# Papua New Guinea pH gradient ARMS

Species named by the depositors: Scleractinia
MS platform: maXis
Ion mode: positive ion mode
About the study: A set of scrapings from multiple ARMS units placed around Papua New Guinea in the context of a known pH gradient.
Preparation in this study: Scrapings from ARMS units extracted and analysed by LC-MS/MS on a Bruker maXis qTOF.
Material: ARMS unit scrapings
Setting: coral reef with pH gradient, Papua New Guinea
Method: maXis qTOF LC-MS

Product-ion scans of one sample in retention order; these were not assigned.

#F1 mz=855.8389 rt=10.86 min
<moz>226.9509 265.9608 294.9362 336.9198 362.9260 379.9102 430.9136 447.9025 515.8880 691.9301</moz>
<rel_int>100 19 15 26 23 21 25 30 20 16</rel_int>

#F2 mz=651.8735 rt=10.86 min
<moz>158.9619 178.0923 200.9507 226.9506 243.9358 265.9586 294.9410 342.0980 362.9211 648.5314</moz>
<rel_int>20 13 23 100 15 14 14 14 18 14</rel_int>

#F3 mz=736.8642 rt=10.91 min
<moz>158.9620 226.9526 362.9298 430.9167 431.9183 498.9006 539.9148 566.8937 664.8783 702.8590</moz>
<rel_int>24 100 49 32 17 25 17 18 17 19</rel_int>

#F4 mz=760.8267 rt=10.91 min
<moz>158.9659 195.1020 200.9542 216.9249 226.9546 352.9069 354.9010 404.9124 420.8822 447.9080</moz>
<rel_int>47 20 36 36 100 37 20 42 45 20</rel_int>

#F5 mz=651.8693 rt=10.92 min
<moz>158.9668 216.9323 226.9531 227.9500 242.9692 243.9425 265.9658 294.9440 362.9178 649.4508</moz>
<rel_int>41 21 100 22 21 32 21 18 18 22</rel_int>

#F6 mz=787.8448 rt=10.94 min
<moz>129.9894 226.9525 244.9275 310.9239 311.9305 352.9034 362.9224 379.9184 447.9039 731.5073</moz>
<rel_int>15 100 17 18 16 15 26 20 27 19</rel_int>

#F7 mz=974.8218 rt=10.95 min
<moz>226.9520 294.9443 362.9272 430.9149 498.9052 566.8856 566.9492 567.9006 634.8767 702.8685</moz>
<rel_int>84 25 42 100 46 70 21 31 37 36</rel_int>

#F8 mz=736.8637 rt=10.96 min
<moz>226.9518 294.9414 362.9270 430.9173 498.9068 566.8871 567.9088 702.8328 704.8901 734.9678</moz>
<rel_int>100 21 53 28 18 13 14 12 15 13</rel_int>

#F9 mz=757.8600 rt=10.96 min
<moz>158.9708 200.9525 226.9562 265.9657 352.8985 362.9281 420.8884 430.9153 472.9115 540.8842</moz>
<rel_int>21 34 100 26 22 52 25 28 16 16</rel_int>

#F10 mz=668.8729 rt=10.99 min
<moz>158.9662 226.9523 228.9540 294.9406 362.9293 430.9177 472.9079 533.2118 566.8933 634.8860</moz>
<rel_int>16 100 10 13 27 37 9 14 18 14</rel_int>

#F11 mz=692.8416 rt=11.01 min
<moz>216.9243 226.9535 272.9875 281.1431 420.8863 472.9087 492.8531 498.9157 539.8082 623.3751</moz>
<rel_int>41 100 21 22 33 26 23 24 21 24</rel_int>

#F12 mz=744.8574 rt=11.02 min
<moz>158.9637 226.9505 265.9611 336.9235 362.9282 430.9149 469.9240 472.9025 540.8877 608.8713</moz>
<rel_int>17 19 18 34 16 26 15 100 19 17</rel_int>

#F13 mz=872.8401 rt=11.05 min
<moz>197.9760 226.9519 362.9269 430.9179 498.9007 540.8778 566.8969 634.8756 741.8520 838.8285</moz>
<rel_int>40 100 44 46 51 20 32 26 20 28</rel_int>

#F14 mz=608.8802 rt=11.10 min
<moz>107.9639 200.9489 226.9508 265.9554 336.9265 362.9172 404.9147 472.9116 514.8757 606.4420</moz>
<rel_int>20 80 76 50 100 36 84 28 20 34</rel_int>

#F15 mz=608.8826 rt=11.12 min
<moz>200.9511 226.9446 243.9393 265.9641 336.9285 362.9273 404.9032 447.9012 472.8829 583.8498</moz>
<rel_int>98 100 22 52 78 43 20 39 21 23</rel_int>

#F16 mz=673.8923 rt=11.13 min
<moz>158.9657 200.9515 226.9524 242.9203 265.9624 336.9260 337.1285 362.9166 404.9053 472.8829</moz>
<rel_int>32 78 100 19 54 64 19 57 30 21</rel_int>

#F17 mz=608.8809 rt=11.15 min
<moz>200.9488 226.9497 265.9622 294.9361 324.2497 333.9402 336.9266 401.9253 404.9077 472.8907</moz>
<rel_int>36 38 39 14 13 12 100 13 27 20</rel_int>

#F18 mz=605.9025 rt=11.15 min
<moz>158.9628 200.9505 226.9493 242.9341 243.9508 248.1510 265.9627 336.9187 384.9146 403.1926</moz>
<rel_int>21 100 31 12 19 12 28 20 13 12</rel_int>

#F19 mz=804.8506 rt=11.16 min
<moz>90.9770 158.9666 226.9519 294.9449 362.9311 430.9170 498.8961 566.8896 590.1552 702.8633</moz>
<rel_int>15 14 100 22 28 33 17 34 15 16</rel_int>

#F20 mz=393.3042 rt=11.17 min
<moz>136.0763 146.0689 195.0600 226.9496 268.0284 281.0727 374.2458 390.9210 391.2201</moz>
<rel_int>100 94 85 69 53 73 52 61 85</rel_int>

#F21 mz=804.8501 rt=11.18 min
<moz>226.9513 362.9243 430.9131 431.9153 439.2168 566.8777 566.9358 568.9011 634.8625 770.8487</moz>
<rel_int>100 19 24 18 18 21 18 17 16 42</rel_int>

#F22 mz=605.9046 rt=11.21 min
<moz>129.9881 158.9609 200.9503 226.9486 265.9582 336.9287 353.1028 404.9148 430.9141 434.3582</moz>
<rel_int>32 25 100 88 60 50 18 19 23 19</rel_int>

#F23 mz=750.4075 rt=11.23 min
<moz>158.9607 226.9491 336.9306 393.3040 394.3348 430.8979 709.3788 710.3837 711.3759 712.3816</moz>
<rel_int>21 36 15 15 16 19 100 43 46 23</rel_int>

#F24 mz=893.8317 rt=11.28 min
<moz>226.9774 265.9850 362.9748 430.9535 498.9716 556.9226 692.9089 760.9313 770.9230 842.9146</moz>
<rel_int>100 21 39 30 19 24 32 26 18 20</rel_int>

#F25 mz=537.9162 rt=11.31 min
<moz>129.9855 158.9682 168.0286 197.9760 200.9522 255.1203 303.1138 315.8996 449.2117 535.4078</moz>
<rel_int>68 31 24 27 100 18 18 18 18 32</rel_int>

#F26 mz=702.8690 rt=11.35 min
<moz>158.9652 226.9520 227.9592 294.9408 362.9280 363.9322 401.9411 430.9143 498.8982 566.8917</moz>
<rel_int>11 100 8 11 34 4 3 15 3 2</rel_int>

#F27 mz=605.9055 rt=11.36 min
<moz>129.9926 158.9657 200.9513 215.1247 226.9522 265.9639 267.9605 434.8717 441.3157 603.5070</moz>
<rel_int>26 24 100 17 79 89 17 16 15 15</rel_int>

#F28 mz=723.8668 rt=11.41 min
<moz>158.9626 226.9526 227.9589 294.9476 362.9319 363.9491 404.9265 430.9138 540.9172 686.4330</moz>
<rel_int>26 100 19 30 20 25 26 23 19 19</rel_int>

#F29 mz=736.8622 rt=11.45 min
<moz>158.9619 226.9504 294.9418 362.9201 430.9135 430.9684 498.9008 566.8876 663.9049 702.8659</moz>
<rel_int>40 100 21 20 48 12 22 29 12 16</rel_int>

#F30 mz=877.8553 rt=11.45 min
<moz>226.9506 334.9620 336.9204 362.9165 401.9335 430.9182 469.9235 472.8995 498.8971 566.8863</moz>
<rel_int>100 22 48 31 27 41 22 27 49 26</rel_int>

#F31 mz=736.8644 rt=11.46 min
<moz>158.9649 226.9517 246.0903 362.9301 430.9117 498.8978 566.8979 601.1859 634.8730 702.8621</moz>
<rel_int>19 100 12 52 39 13 23 14 12 11</rel_int>

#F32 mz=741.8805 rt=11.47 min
<moz>129.9870 158.9670 226.9515 227.9551 265.9613 336.9273 353.2657 404.9139 430.9106 495.0244</moz>
<rel_int>35 31 84 29 100 86 27 35 60 27</rel_int>

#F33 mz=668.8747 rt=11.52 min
<moz>129.9870 158.9636 226.9523 227.9675 362.9259 365.1732 430.9160 498.8958 566.8831 634.8829</moz>
<rel_int>11 28 100 22 27 11 43 16 25 19</rel_int>

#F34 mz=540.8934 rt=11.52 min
<moz>197.9711 200.9540 226.9508 242.9286 265.9623 270.9791 336.9272 337.9460 404.9227 447.8990</moz>
<rel_int>27 100 30 19 30 22 35 13 18 15</rel_int>

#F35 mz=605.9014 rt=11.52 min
<moz>129.9855 158.9612 197.9752 200.9531 225.0141 226.9526 227.9554 265.9633 336.9237 569.8597</moz>
<rel_int>21 25 36 100 21 67 18 45 21 21</rel_int>

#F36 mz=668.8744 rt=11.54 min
<moz>158.9632 226.9525 259.9131 362.9282 430.9150 431.9300 498.8971 499.9003 566.8856 666.4547</moz>
<rel_int>23 100 14 32 76 21 36 13 32 15</rel_int>

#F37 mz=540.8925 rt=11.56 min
<moz>158.9651 172.0865 175.9589 196.1034 200.9538 226.9493 242.9358 243.9373 265.9686 268.0117</moz>
<rel_int>25 19 16 15 100 42 15 15 15 16</rel_int>

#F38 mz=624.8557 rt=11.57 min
<moz>158.9648 200.9530 214.9693 216.9236 226.9512 235.1255 242.9312 243.9435 298.9203 349.2184</moz>
<rel_int>42 30 18 40 100 19 17 22 24 17</rel_int>

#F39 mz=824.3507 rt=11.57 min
<moz>226.9543 265.9612 362.9282 446.8845 500.8989 634.8793 704.8392 760.7825 762.8754 821.6036</moz>
<rel_int>100 20 40 16 17 16 18 18 18 24</rel_int>

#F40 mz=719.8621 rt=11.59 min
<moz>129.9837 158.9592 226.9474 242.9339 243.9435 294.9317 362.9159 378.8929 404.9230 420.8812</moz>
<rel_int>20 42 100 20 29 26 37 28 21 29</rel_int>

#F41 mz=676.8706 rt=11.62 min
<moz>158.9642 200.9496 226.9502 265.9578 336.9257 362.9141 404.9064 406.9507 472.8966 498.8911</moz>
<rel_int>33 29 100 28 69 33 46 33 31 32</rel_int>

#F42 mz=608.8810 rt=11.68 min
<moz>159.0019 200.9948 227.0033 228.0096 266.0242 271.0361 337.0027 363.0153 402.0327 405.0005</moz>
<rel_int>32 57 76 36 55 21 100 20 20 37</rel_int>

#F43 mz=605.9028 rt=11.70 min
<moz>107.9740 130.0018 132.9975 158.9760 197.9891 200.9656 226.9666 265.9830 372.9843 573.4065</moz>
<rel_int>17 16 17 29 26 53 100 41 18 17</rel_int>

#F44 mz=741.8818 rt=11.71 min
<moz>200.9669 226.9670 265.9797 268.9558 310.9496 336.9553 404.9510 430.9482 583.9196 643.8844</moz>
<rel_int>32 100 28 14 15 40 34 17 13 13</rel_int>

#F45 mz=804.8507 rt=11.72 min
<moz>214.9490 226.9513 294.9396 362.9229 362.9817 430.9133 566.8937 608.8636 702.8674 708.8132</moz>
<rel_int>19 100 31 49 22 39 37 19 31 19</rel_int>

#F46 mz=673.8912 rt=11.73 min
<moz>129.9868 200.9533 220.1415 226.9497 227.9530 265.9617 333.9504 336.9298 404.9069 443.9313</moz>
<rel_int>15 90 15 100 15 60 15 22 23 14</rel_int>

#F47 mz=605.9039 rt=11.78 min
<moz>130.0079 158.9886 200.9837 226.9871 242.9731 243.0651 249.2038 266.0061 336.9735 402.0020</moz>
<rel_int>28 27 100 36 17 16 18 23 16 15</rel_int>

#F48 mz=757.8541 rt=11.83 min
<moz>226.9510 352.9005 362.9225 420.8884 430.9167 488.8708 498.8993 556.8588 686.4441 755.4445</moz>
<rel_int>100 20 36 17 49 16 21 20 16 19</rel_int>

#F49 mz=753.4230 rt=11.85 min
<moz>226.9516 337.9383 362.9317 494.9531 685.4380 686.4399 687.4397 709.3865 710.3867 711.3757</moz>
<rel_int>32 13 22 12 100 58 19 14 16 26</rel_int>

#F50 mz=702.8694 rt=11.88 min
<moz>158.9622 226.9529 227.9545 294.9389 362.9286 363.9383 430.9165 431.9226 498.9095 699.5743</moz>
<rel_int>15 100 5 9 38 4 15 3 5 3</rel_int>

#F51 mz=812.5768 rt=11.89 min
<moz>135.1035 150.1281 158.9618 226.9512 265.9647 336.9311 362.9353 430.9193 472.9070 579.9143</moz>
<rel_int>12 100 11 48 15 20 10 13 13 10</rel_int>

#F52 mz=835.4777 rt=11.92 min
<moz>173.0811 226.9521 265.9648 352.8989 362.9261 430.9148 498.9038 566.8933 767.4798 768.4901</moz>
<rel_int>23 87 14 16 100 88 34 28 64 30</rel_int>

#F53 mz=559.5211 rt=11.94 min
<moz>148.9644 151.1488 160.9704 216.9187 218.9185 226.9543 362.9214 425.1271 557.4594 559.5154</moz>
<rel_int>9 10 9 14 15 15 10 8 13 100</rel_int>

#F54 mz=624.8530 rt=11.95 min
<moz>216.9214 218.9200 226.9495 227.9640 294.9356 362.9256 434.8844 474.9170 559.5225 622.4617</moz>
<rel_int>25 14 100 15 23 21 25 16 28 18</rel_int>

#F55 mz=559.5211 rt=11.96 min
<moz>158.9631 216.9256 226.9531 235.1411 294.9432 344.8582 362.9131 489.8167 495.2713 559.5147</moz>
<rel_int>18 6 19 4 5 5 6 5 6 100</rel_int>

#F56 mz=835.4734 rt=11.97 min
<moz>226.9517 294.9385 362.9234 363.9271 430.9134 498.8963 566.8830 634.8561 767.4733 768.4760</moz>
<rel_int>98 15 47 12 100 26 18 12 50 16</rel_int>

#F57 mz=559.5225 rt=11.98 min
<moz>158.9628 216.9184 219.0939 226.9501 227.9551 298.9131 400.9026 528.3406 556.6836 559.5167</moz>
<rel_int>7 7 5 18 6 6 5 6 5 100</rel_int>

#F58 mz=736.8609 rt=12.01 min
<moz>96.9235 158.9651 226.9518 362.9257 430.9154 566.8863 567.8851 634.8637 634.8976 702.8665</moz>
<rel_int>12 45 100 29 86 20 17 24 17 20</rel_int>

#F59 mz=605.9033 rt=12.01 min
<moz>158.2077 158.9634 176.9718 200.9530 226.9515 265.9647 267.0390 336.9274 354.9023 362.9178</moz>
<rel_int>20 42 18 100 52 60 18 26 19 22</rel_int>

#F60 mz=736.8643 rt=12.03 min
<moz>158.9628 226.9532 227.9580 294.9427 362.9254 430.9177 498.9058 566.8982 634.8791 702.8597</moz>
<rel_int>48 100 23 20 63 46 48 37 37 29</rel_int>
